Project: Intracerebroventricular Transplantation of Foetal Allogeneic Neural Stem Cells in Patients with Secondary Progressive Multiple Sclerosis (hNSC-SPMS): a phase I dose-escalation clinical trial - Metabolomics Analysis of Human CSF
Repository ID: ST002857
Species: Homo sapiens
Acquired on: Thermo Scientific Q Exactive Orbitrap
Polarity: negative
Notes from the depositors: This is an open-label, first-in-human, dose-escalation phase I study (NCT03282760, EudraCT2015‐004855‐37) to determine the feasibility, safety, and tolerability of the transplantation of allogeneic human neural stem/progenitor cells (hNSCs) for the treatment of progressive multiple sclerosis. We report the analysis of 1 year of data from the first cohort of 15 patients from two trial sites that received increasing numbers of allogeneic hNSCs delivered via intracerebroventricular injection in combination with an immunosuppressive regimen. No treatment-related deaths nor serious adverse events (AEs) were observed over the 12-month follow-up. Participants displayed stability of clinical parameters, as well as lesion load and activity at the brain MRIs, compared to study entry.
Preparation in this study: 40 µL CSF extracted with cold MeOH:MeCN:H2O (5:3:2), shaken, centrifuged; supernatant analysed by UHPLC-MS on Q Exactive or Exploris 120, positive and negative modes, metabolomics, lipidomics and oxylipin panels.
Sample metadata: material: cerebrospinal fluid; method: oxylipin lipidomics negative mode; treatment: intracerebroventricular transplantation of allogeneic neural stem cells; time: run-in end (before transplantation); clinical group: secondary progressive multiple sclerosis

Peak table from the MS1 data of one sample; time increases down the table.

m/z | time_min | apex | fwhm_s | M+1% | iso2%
210.0659 | 5.29 | 1.2e5 | 3 | - | -
267.0538 | 5.29 | 1.2e5 | 3 | - | -
628.1664 | 5.29 | 9.9e4 | 3 | - | -
192.9797 | 5.29 | 8.7e4 | 3 | - | -
221.0483 | 5.30 | 1.4e5 | 3 | - | -
627.1653 | 5.30 | 1.4e5 | 3 | - | -
242.0386 | 5.30 | 1.1e5 | 4 | - | -
599.1142 | 5.30 | 1.1e5 | 2 | - | -
449.3121 | 5.31 | 1.5e5 | 2 | - | -
391.0191 | 5.31 | 1.4e5 | 3 | - | -
531.0460 | 5.31 | 1.2e5 | 2 | - | -
284.0850 | 5.31 | 1.2e5 | 4 | - | -
659.0267 | 5.31 | 1.0e5 | 4 | - | -
600.1152 | 5.31 | 9.2e4 | 2 | - | -
312.1720 | 5.31 | 8.5e4 | 7 | - | -
238.9599 | 5.31 | 6.2e4 | 2 | - | -
577.0678 | 5.32 | 5.7e4 | 2 | - | -
225.0074 | 5.33 | 1.8e5 | 3 | - | -
495.0483 | 5.33 | 1.2e5 | 3 | 45 | -
649.0880 | 5.33 | 1.0e5 | 1 | 48 | -
575.0703 | 5.33 | 9.1e4 | 2 | - | -
377.0035 | 5.33 | 8.8e4 | 3 | - | -
730.1786 | 5.33 | 5.5e4 | 5 | - | -
243.0351 | 5.33 | 4.1e4 | 2 | - | -
508.0300 | 5.33 | 4.0e4 | 2 | - | -
567.0883 | 5.33 | 2.5e5 | 5 | 44 | 24
433.0111 | 5.33 | 1.3e5 | 3 | - | -
493.0690 | 5.33 | 9.1e4 | 4 | - | -
129.0545 | 5.33 | 6.7e4 | 19 | - | -
432.0325 | 5.33 | 6.0e4 | 5 | - | -
452.0405 | 5.33 | 5.0e4 | 2 | - | -
157.0860 | 5.33 | 3.8e4 | 17 | - | -
134.0348 | 5.33 | 2.2e4 | 17 | - | -
595.1010 | 5.34 | 1.0e5 | 3 | - | -
299.2585 | 5.34 | 5.3e4 | 3 | - | -
505.0519 | 5.34 | 5.1e4 | 3 | - | -
451.0226 | 5.34 | 5.0e4 | 2 | - | -
597.1006 | 5.34 | 4.2e4 | 1 | - | -
131.0701 | 5.34 | 3.3e4 | 5 | - | -
127.0364 | 5.34 | 2.4e4 | 4 | - | -
118.9611 | 5.34 | 2.4e4 | 3 | - | -
656.1599 | 5.34 | 9.5e4 | 15 | - | -
731.0676 | 5.34 | 5.5e4 | 4 | - | -
145.0859 | 5.34 | 2.5e4 | 16 | - | -
137.0343 | 5.34 | 2.2e4 | 4 | - | -
595.1220 | 5.34 | 2.0e4 | 6 | - | -
164.0820 | 5.35 | 3.5e4 | 17 | - | -
433.1028 | 5.35 | 2.7e4 | 7 | - | -
224.3773 | 5.35 | 2.7e4 | 4 | - | -
403.0920 | 5.35 | 2.4e4 | 6 | - | -
149.1983 | 5.35 | 2.0e4 | 5 | - | -
301.0231 | 5.35 | 2.1e5 | 3 | - | -
431.0324 | 5.35 | 1.9e5 | 8 | - | -
392.0739 | 5.35 | 2.4e4 | 2 | - | -
744.1406 | 5.35 | 2.3e4 | 12 | - | -
108.0441 | 5.36 | 2.4e4 | 15 | - | -
223.6764 | 5.36 | 2.1e4 | 4 | - | -
239.6700 | 5.36 | 2.1e4 | 3 | - | -
171.0191 | 5.36 | 2.0e4 | 16 | - | -
115.0387 | 5.36 | 4.5e4 | 18 | - | -
557.0593 | 5.36 | 4.3e4 | 2 | 47 | 87
661.0260 | 5.37 | 4.2e4 | 4 | 42 | -
731.1769 | 5.37 | 4.0e4 | 5 | - | -
379.2685 | 5.37 | 3.7e4 | 14 | - | -
141.0658 | 5.37 | 3.7e4 | 17 | - | -
154.0863 | 5.37 | 3.3e4 | 16 | - | -
149.0709 | 5.37 | 3.0e4 | 16 | - | -
317.1059 | 5.37 | 2.7e4 | 2 | - | -
447.0816 | 5.37 | 2.5e4 | 5 | - | -
659.0819 | 5.37 | 2.4e4 | 6 | - | -
173.0296 | 5.37 | 2.2e4 | 3 | - | -
601.1111 | 5.37 | 2.2e4 | 2 | - | -
153.1022 | 5.37 | 2.1e4 | 14 | - | -
167.0816 | 5.37 | 2.0e4 | 16 | - | -
525.0787 | 5.38 | 2.8e4 | 3 | - | -
165.2611 | 5.38 | 4.4e4 | 5 | - | -
491.0901 | 5.38 | 3.3e4 | 4 | - | -
509.0642 | 5.39 | 2.4e5 | 3 | 43 | 23
589.0866 | 5.39 | 1.5e5 | 3 | 42 | 57
391.0194 | 5.39 | 1.3e5 | 3 | 34 | 21
531.0463 | 5.39 | 1.3e5 | 3 | 34 | 25
553.1091 | 5.39 | 7.7e4 | 3 | 48 | 33
433.0663 | 5.39 | 6.0e4 | 3 | 33 | -
467.0526 | 5.39 | 5.5e4 | 3 | - | -
643.1411 | 5.39 | 4.5e4 | 3 | 56 | -
374.0624 | 5.39 | 3.2e4 | 4 | - | -
318.9800 | 5.39 | 3.1e4 | 3 | - | -
616.1045 | 5.39 | 2.8e4 | 3 | - | -
361.0268 | 5.39 | 1.9e4 | 3 | - | -
535.0981 | 5.39 | 4.3e4 | 3 | 50 | 51
437.0248 | 5.39 | 4.2e4 | 3 | 36 | -
576.9962 | 5.39 | 2.6e4 | 2 | - | -
667.0481 | 5.40 | 2.3e5 | 3 | 47 | 39
418.9585 | 5.40 | 1.4e5 | 3 | 37 | 22
713.0532 | 5.40 | 9.4e4 | 3 | 52 | 37
689.0923 | 5.40 | 7.6e4 | 3 | 62 | 43
759.0434 | 5.40 | 6.8e4 | 3 | - | -
760.0441 | 5.40 | 5.8e4 | 2 | 58 | 30
662.0558 | 5.40 | 4.3e4 | 2 | 47 | 41
527.0203 | 5.40 | 3.1e4 | 3 | 38 | -
689.0304 | 5.40 | 2.4e4 | 2 | 49 | -
373.0630 | 5.41 | 1.5e5 | 4 | - | -
735.0352 | 5.41 | 3.9e4 | 3 | 58 | 47
655.0677 | 5.41 | 2.4e4 | 5 | 53 | -
683.0924 | 5.41 | 2.1e4 | 2 | - | -
657.0204 | 5.41 | 2.0e4 | 2 | - | -
703.0240 | 5.41 | 2.0e4 | 2 | - | -
643.0856 | 5.41 | 1.9e4 | 3 | 56 | -
439.2831 | 5.42 | 6.4e4 | 2 | 18 | 28
433.0111 | 5.43 | 1.6e5 | 3 | 37 | 22
271.2280 | 5.43 | 9.9e4 | 3 | 17 | -
569.0671 | 5.43 | 3.5e4 | 3 | 41 | -
775.0935 | 5.43 | 2.1e4 | 2 | - | -
676.1072 | 5.43 | 2.0e4 | 2 | 56 | -
649.0889 | 5.44 | 1.2e5 | 3 | 54 | 83
451.0227 | 5.44 | 1.2e5 | 3 | 30 | 21
493.0695 | 5.44 | 1.1e5 | 5 | 36 | 20
505.0510 | 5.44 | 5.0e4 | 4 | 44 | 24
591.0497 | 5.44 | 4.6e4 | 4 | 41 | 26
773.0945 | 5.44 | 3.1e4 | 3 | - | -
774.0954 | 5.44 | 2.6e4 | 2 | - | -
157.0972 | 5.44 | 1.9e4 | 16 | - | -
595.1014 | 5.44 | 2.2e5 | 3 | 49 | 33
573.0899 | 5.44 | 3.3e4 | 2 | 45 | 53
457.3174 | 5.44 | 3.2e4 | 3 | - | -
659.4018 | 5.44 | 3.2e4 | 3 | 57 | -
369.3008 | 5.44 | 2.6e4 | 2 | - | -
537.1140 | 5.44 | 2.4e4 | 5 | 48 | -
227.2013 | 5.46 | 1.0e5 | 5 | - | -
295.1892 | 5.46 | 4.5e4 | 2 | - | -
489.2776 | 5.46 | 1.9e4 | 5 | - | -
224.0321 | 5.47 | 9.4e4 | 8 | - | -
222.6795 | 5.47 | 4.8e4 | 4 | - | -
615.0739 | 5.47 | 3.4e4 | 5 | 42 | -
164.8181 | 5.47 | 2.2e4 | 3 | - | -
541.1424 | 5.47 | 2.2e4 | 4 | 42 | -
669.2825 | 5.47 | 2.0e4 | 2 | - | -
649.0355 | 5.48 | 8.2e4 | 3 | 59 | 35
734.0956 | 5.48 | 6.3e4 | 3 | 67 | 46
755.1330 | 5.48 | 3.2e4 | 3 | 49 | 53
490.9965 | 5.48 | 1.6e5 | 3 | 43 | 29
739.0876 | 5.48 | 1.4e5 | 3 | 56 | 40
717.1053 | 5.48 | 9.0e4 | 3 | 72 | 55
159.0085 | 5.48 | 4.7e4 | 3 | - | -
307.0472 | 5.48 | 3.7e4 | 3 | - | -
641.1071 | 5.48 | 3.6e4 | 3 | 57 | -
761.1325 | 5.48 | 3.5e4 | 3 | - | -
762.1323 | 5.48 | 2.9e4 | 3 | 73 | -
653.0863 | 5.48 | 2.3e4 | 6 | 60 | -
721.1288 | 5.49 | 1.6e5 | 3 | 64 | 81
233.0279 | 5.49 | 5.0e4 | 2 | - | -
568.3621 | 5.49 | 4.8e4 | 3 | 35 | -
597.0802 | 5.49 | 4.5e4 | 3 | 43 | -
685.4173 | 5.49 | 2.7e4 | 3 | - | -
748.1471 | 5.49 | 2.6e4 | 3 | 56 | 49
579.0700 | 5.49 | 2.0e4 | 4 | - | -
691.4280 | 5.50 | 5.1e4 | 4 | 46 | -
327.2331 | 5.51 | 6.2e4 | 2 | 25 | -
269.0340 | 5.51 | 2.0e4 | 3 | - | -
731.0668 | 5.51 | 8.3e4 | 5 | - | -
256.2362 | 5.51 | 6.8e4 | 3 | - | -
585.5104 | 5.51 | 5.6e4 | 3 | 41 | -
733.0655 | 5.51 | 4.8e4 | 4 | 41 | -
659.0272 | 5.52 | 1.1e5 | 3 | 60 | 44
248.9601 | 5.52 | 6.5e4 | 18 | - | -
643.0861 | 5.52 | 4.7e4 | 2 | 53 | 45
299.2591 | 5.52 | 3.6e4 | 4 | - | -
351.2517 | 5.52 | 3.5e4 | 4 | - | -
429.1953 | 5.52 | 2.1e4 | 2 | - | -
425.1117 | 5.52 | 1.9e4 | 2 | - | -
132.9222 | 5.52 | 1.9e4 | 15 | - | -
297.2437 | 5.53 | 9.1e4 | 4 | 20 | -
717.4441 | 5.53 | 2.8e4 | 5 | - | -
352.2856 | 5.53 | 2.2e4 | 2 | - | -
470.1979 | 5.53 | 2.1e4 | 2 | - | -
655.0685 | 5.53 | 4.4e4 | 3 | 57 | 38
613.0761 | 5.54 | 2.0e5 | 2 | 51 | 37
649.0540 | 5.54 | 4.3e4 | 2 | 50 | 68
497.0930 | 5.55 | 1.7e5 | 6 | 39 | 48
282.9949 | 5.55 | 1.1e5 | 5 | - | -
374.0635 | 5.55 | 7.8e4 | 5 | - | -
223.3758 | 5.55 | 5.7e4 | 3 | - | -
239.4453 | 5.55 | 4.4e4 | 3 | - | -
343.0528 | 5.55 | 3.9e4 | 5 | - | -
165.2615 | 5.55 | 3.4e4 | 3 | - | -
166.0864 | 5.55 | 2.7e4 | 15 | - | -
283.9944 | 5.55 | 2.0e4 | 6 | - | -
565.0163 | 5.55 | 2.0e4 | 4 | - | -
129.9746 | 5.55 | 2.0e4 | 12 | - | -
541.0826 | 5.55 | 2.0e4 | 2 | - | -
375.0602 | 5.55 | 2.0e4 | 5 | - | -
490.9969 | 5.56 | 2.4e5 | 3 | 41 | 29
557.0598 | 5.56 | 1.9e5 | 2 | 46 | 62
739.0877 | 5.56 | 1.7e5 | 2 | 57 | 48
721.1296 | 5.56 | 1.1e5 | 2 | 73 | 95
387.0975 | 5.56 | 9.6e4 | 3 | 25 | 15
785.0931 | 5.56 | 8.4e4 | 2 | 65 | 42
240.0638 | 5.56 | 7.9e4 | 3 | - | -
649.0347 | 5.56 | 6.9e4 | 1 | - | -
755.1332 | 5.56 | 5.6e4 | 2 | 40 | 39
447.0820 | 5.56 | 5.4e4 | 2 | - | -
150.0662 | 5.56 | 5.3e4 | 18 | - | -
641.1074 | 5.56 | 5.0e4 | 3 | 41 | -
137.0708 | 5.56 | 4.0e4 | 17 | - | -
222.6837 | 5.56 | 3.0e4 | 2 | - | -
463.0958 | 5.56 | 2.3e4 | 2 | - | -
734.0962 | 5.57 | 1.3e5 | 2 | 68 | 50
611.1149 | 5.57 | 5.5e4 | 4 | 45 | 38
457.3173 | 5.57 | 4.6e4 | 3 | - | -
163.0606 | 5.57 | 4.0e4 | 2 | - | -
759.1149 | 5.57 | 3.7e4 | 2 | 61 | -
740.1219 | 5.57 | 2.8e4 | 2 | - | -
480.3098 | 5.57 | 2.1e4 | 3 | - | -
761.1327 | 5.57 | 2.6e5 | 3 | 64 | 47
775.1477 | 5.57 | 5.3e4 | 2 | 61 | 48
775.1844 | 5.57 | 4.7e4 | 3 | 53 | 42
748.1477 | 5.57 | 3.8e4 | 3 | 57 | 56
627.0559 | 5.57 | 3.4e4 | 3 | 52 | -
222.6788 | 5.57 | 3.3e4 | 3 | - | -
525.0793 | 5.57 | 2.7e4 | 3 | - | -
160.9728 | 5.57 | 2.3e4 | 11 | - | -
589.0706 | 5.57 | 2.3e4 | 1 | - | -
164.8176 | 5.57 | 2.0e4 | 2 | - | -
657.0472 | 5.58 | 8.1e4 | 3 | 50 | 38
511.2336 | 5.58 | 6.5e4 | 19 | - | -
474.1919 | 5.58 | 3.7e4 | 3 | - | -
668.5367 | 5.58 | 2.8e4 | 1 | - | -
729.0873 | 5.58 | 2.5e4 | 3 | 62 | -
162.0187 | 5.58 | 2.1e4 | 16 | - | -
165.0658 | 5.58 | 2.0e4 | 14 | - | -
537.1140 | 5.59 | 2.8e5 | 2 | 47 | 28
375.0245 | 5.59 | 2.3e5 | 4 | 27 | 18
573.0905 | 5.59 | 7.8e4 | 2 | 45 | 53
463.2341 | 5.59 | 6.9e4 | 16 | 25 | -
523.0616 | 5.59 | 6.5e4 | 2 | - | -
583.1192 | 5.59 | 6.2e4 | 1 | 42 | 29
213.1491 | 5.59 | 4.7e4 | 17 | - | -
345.0321 | 5.59 | 4.1e4 | 2 | - | -
515.0515 | 5.59 | 3.9e4 | 2 | 43 | -
199.1333 | 5.59 | 3.8e4 | 8 | - | -
143.0702 | 5.59 | 3.5e4 | 17 | - | -
116.9196 | 5.59 | 3.2e4 | 6 | - | -
596.1017 | 5.59 | 3.1e4 | 2 | - | -
472.1604 | 5.59 | 2.7e4 | 2 | - | -
173.0810 | 5.59 | 2.7e4 | 16 | - | -
242.1759 | 5.59 | 2.6e4 | 2 | - | -
469.1614 | 5.59 | 2.2e4 | 2 | - | -
201.1127 | 5.59 | 2.1e4 | 3 | - | -
412.1916 | 5.59 | 1.9e4 | 1 | - | -
139.0059 | 5.60 | 1.0e5 | 6 | - | -
407.2650 | 5.60 | 9.9e4 | 2 | 20 | -
269.2123 | 5.60 | 9.6e4 | 4 | - | -
509.0102 | 5.60 | 9.3e4 | 3 | 46 | -
421.0296 | 5.60 | 7.4e4 | 2 | - | -
470.1979 | 5.60 | 7.3e4 | 2 | - | -
103.0385 | 5.60 | 7.3e4 | 5 | - | -
323.2206 | 5.60 | 7.0e4 | 3 | - | -
429.1948 | 5.60 | 6.9e4 | 3 | 32 | -
451.0588 | 5.60 | 6.9e4 | 2 | - | -
302.9848 | 5.60 | 6.2e4 | 2 | - | -
171.1017 | 5.60 | 5.4e4 | 19 | - | -
627.1468 | 5.60 | 4.8e4 | 1 | 52 | -
519.1034 | 5.60 | 4.4e4 | 2 | 51 | -
475.1602 | 5.60 | 4.0e4 | 2 | - | -
418.9593 | 5.60 | 3.8e4 | 3 | - | -
187.0968 | 5.60 | 3.7e4 | 17 | - | -
281.2488 | 5.60 | 3.3e4 | 3 | - | -
397.2363 | 5.60 | 3.0e4 | 2 | - | -
600.1096 | 5.60 | 2.3e4 | 1 | - | -
229.1441 | 5.60 | 2.2e4 | 7 | - | -
586.5135 | 5.60 | 2.1e4 | 1 | - | -
185.0812 | 5.60 | 2.0e4 | 12 | - | -
667.5334 | 5.61 | 7.7e4 | 2 | - | -
112.9843 | 5.61 | 2.6e5 | 7 | - | -
283.2643 | 5.61 | 2.4e5 | 5 | - | -
253.2171 | 5.61 | 1.4e5 | 2 | - | -
301.0232 | 5.62 | 3.0e5 | 2 | - | -
549.1306 | 5.62 | 1.7e5 | 4 | - | -
461.3876 | 5.62 | 1.6e5 | 3 | - | -
643.0857 | 5.62 | 8.4e4 | 2 | - | -
241.2170 | 5.62 | 8.2e4 | 4 | - | -
301.0055 | 5.62 | 6.8e4 | 2 | - | -
639.1277 | 5.62 | 2.5e5 | 3 | - | -
537.1329 | 5.62 | 1.8e5 | 3 | 56 | -
529.1038 | 5.62 | 1.5e5 | 4 | - | -
208.9757 | 5.62 | 1.4e5 | 3 | - | -
375.0587 | 5.62 | 1.3e5 | 3 | - | -
550.1310 | 5.62 | 1.0e5 | 3 | - | -
355.0329 | 5.62 | 8.9e4 | 3 | - | -
156.9800 | 5.62 | 8.4e4 | 3 | - | -
524.1098 | 5.63 | 2.8e5 | 4 | - | -
633.0569 | 5.63 | 2.4e5 | 1 | - | -
460.8372 | 5.63 | 2.2e5 | 2 | - | -
281.0159 | 5.63 | 2.2e5 | 2 | - | -
431.1228 | 5.63 | 2.0e5 | 3 | - | -
339.0023 | 5.63 | 1.9e5 | 3 | 33 | -
115.4046 | 5.63 | 1.8e5 | 2 | - | -
393.0705 | 5.63 | 1.6e5 | 3 | - | -
120.9417 | 5.63 | 9.2e4 | 3 | - | -
265.1479 | 5.63 | 8.6e4 | 7 | - | -
284.2674 | 5.63 | 7.7e4 | 3 | - | -
120.9595 | 5.63 | 7.5e4 | 3 | - | -
546.1330 | 5.63 | 6.5e4 | 3 | - | -
115.6543 | 5.63 | 4.7e4 | 3 | - | -
525.1116 | 5.63 | 1.7e5 | 3 | - | -
120.8254 | 5.63 | 1.6e5 | 3 | - | -
507.9203 | 5.63 | 5.7e4 | 3 | - | -
495.0482 | 5.65 | 6.9e4 | 2 | - | -
191.0189 | 5.65 | 5.4e4 | 3 | - | -
377.0029 | 5.65 | 5.2e4 | 2 | - | -
154.0863 | 5.65 | 2.7e4 | 2 | - | -
449.0445 | 5.65 | 1.4e5 | 4 | 41 | -
491.0906 | 5.65 | 9.0e4 | 2 | - | -
579.1800 | 5.65 | 7.6e4 | 2 | - | -
537.0774 | 5.66 | 9.0e4 | 2 | - | -
525.0768 | 5.66 | 8.3e4 | 2 | - | -
725.0867 | 5.68 | 2.4e5 | 2 | 57 | 61
509.0098 | 5.68 | 1.5e5 | 2 | 43 | -
734.0952 | 5.68 | 8.8e4 | 2 | - | -
718.1066 | 5.68 | 7.5e4 | 2 | - | -
340.2036 | 5.68 | 4.1e4 | 4 | - | -
145.0495 | 5.68 | 3.1e4 | 3 | - | -
707.0765 | 5.68 | 2.0e5 | 2 | 73 | 79
300.0432 | 5.68 | 2.0e5 | 2 | - | -
581.0492 | 5.68 | 1.8e5 | 2 | 59 | -
285.0648 | 5.68 | 1.6e5 | 3 | - | -
167.0191 | 5.68 | 1.6e5 | 4 | - | -
137.0439 | 5.68 | 1.1e5 | 2 | - | -
169.0336 | 5.68 | 7.4e4 | 2 | - | -
713.2016 | 5.68 | 4.1e4 | 2 | - | -
264.9825 | 5.68 | 3.3e4 | 2 | - | -
315.0575 | 5.69 | 2.6e5 | 3 | 23 | 15
699.1865 | 5.69 | 2.1e5 | 3 | 56 | 45
136.0467 | 5.69 | 1.8e5 | 2 | - | -
211.0458 | 5.69 | 1.1e5 | 3 | - | -
133.0677 | 5.69 | 9.1e4 | 2 | - | -
241.0388 | 5.69 | 8.9e4 | 3 | - | -
301.0410 | 5.69 | 8.3e4 | 2 | - | -
211.0633 | 5.69 | 8.0e4 | 2 | - | -
243.0531 | 5.69 | 7.2e4 | 2 | - | -
717.1058 | 5.69 | 7.0e4 | 2 | - | -
150.9877 | 5.69 | 6.8e4 | 2 | - | -
583.0274 | 5.69 | 5.6e4 | 2 | - | -
312.4960 | 5.69 | 2.2e5 | 2 | - | -
164.8173 | 5.69 | 2.1e5 | 2 | - | -
672.1482 | 5.69 | 1.7e5 | 3 | 41 | 39
223.3757 | 5.69 | 1.1e5 | 2 | - | -
210.0658 | 5.69 | 1.1e5 | 2 | - | -
225.0072 | 5.69 | 1.1e5 | 4 | - | -
508.3145 | 5.69 | 9.0e4 | 2 | - | -
460.0759 | 5.69 | 7.5e4 | 3 | - | -
499.3641 | 5.69 | 7.1e4 | 3 | - | -
283.0857 | 5.69 | 6.7e4 | 2 | - | -
222.6783 | 5.69 | 6.7e4 | 2 | - | -
490.9976 | 5.69 | 6.2e4 | 2 | - | -
505.9217 | 5.69 | 5.8e4 | 2 | - | -
750.0783 | 5.69 | 4.8e4 | 2 | - | -
653.4262 | 5.69 | 4.2e4 | 2 | - | -
207.0872 | 5.69 | 3.5e4 | 2 | - | -
312.5053 | 5.70 | 1.5e5 | 3 | - | -
164.8207 | 5.70 | 1.4e5 | 2 | - | -
239.4454 | 5.70 | 1.1e5 | 2 | - | -
656.9117 | 5.70 | 8.0e4 | 2 | - | -
378.2762 | 5.70 | 5.4e4 | 5 | - | -
222.6835 | 5.70 | 4.7e4 | 2 | - | -
238.6773 | 5.70 | 4.6e4 | 2 | - | -
697.1697 | 5.70 | 3.9e4 | 2 | - | -
299.2587 | 5.70 | 3.4e4 | 2 | - | -
159.8928 | 5.70 | 3.0e4 | 1 | - | -
783.0933 | 5.70 | 2.3e4 | 2 | - | -
745.1175 | 5.71 | 1.1e5 | 3 | 64 | 56
781.0952 | 5.71 | 2.8e4 | 2 | - | -
511.2331 | 5.71 | 2.1e4 | 2 | - | -
789.0507 | 5.72 | 2.4e4 | 3 | - | -
173.0813 | 5.72 | 2.2e4 | 3 | - | -
475.1316 | 5.73 | 2.7e5 | 2 | 42 | 27
521.1371 | 5.73 | 1.4e5 | 2 | 37 | 27
613.0760 | 5.73 | 1.1e5 | 3 | 58 | 41
785.0545 | 5.73 | 7.8e4 | 4 | 74 | 81
432.0319 | 5.73 | 4.7e4 | 5 | - | -
749.0777 | 5.74 | 3.4e4 | 4 | - | -
659.0270 | 5.74 | 1.9e5 | 2 | 57 | 48
795.1477 | 5.74 | 1.4e5 | 2 | 68 | 87
449.3117 | 5.74 | 2.2e4 | 4 | - | -
669.1206 | 5.75 | 1.1e5 | 2 | - | -
641.0138 | 5.75 | 4.4e4 | 5 | 55 | 48
127.0500 | 5.76 | 2.4e5 | 4 | - | -
597.0802 | 5.76 | 1.4e5 | 2 | - | -
598.0802 | 5.76 | 9.3e4 | 2 | 62 | 30
701.0745 | 5.76 | 3.6e4 | 5 | - | -
701.1657 | 5.76 | 2.2e5 | 3 | 69 | 34
423.0093 | 5.76 | 1.6e5 | 2 | - | -
539.0929 | 5.76 | 1.1e5 | 3 | 39 | 33
699.1482 | 5.76 | 1.0e5 | 3 | 54 | -
589.0699 | 5.76 | 1.0e5 | 2 | 52 | 36
695.1659 | 5.76 | 1.0e5 | 3 | - | -
771.1158 | 5.76 | 8.0e4 | 2 | 69 | 70
393.0168 | 5.76 | 4.0e4 | 2 | - | -
274.9718 | 5.76 | 3.5e4 | 2 | - | -
714.1614 | 5.76 | 2.2e4 | 2 | - | -
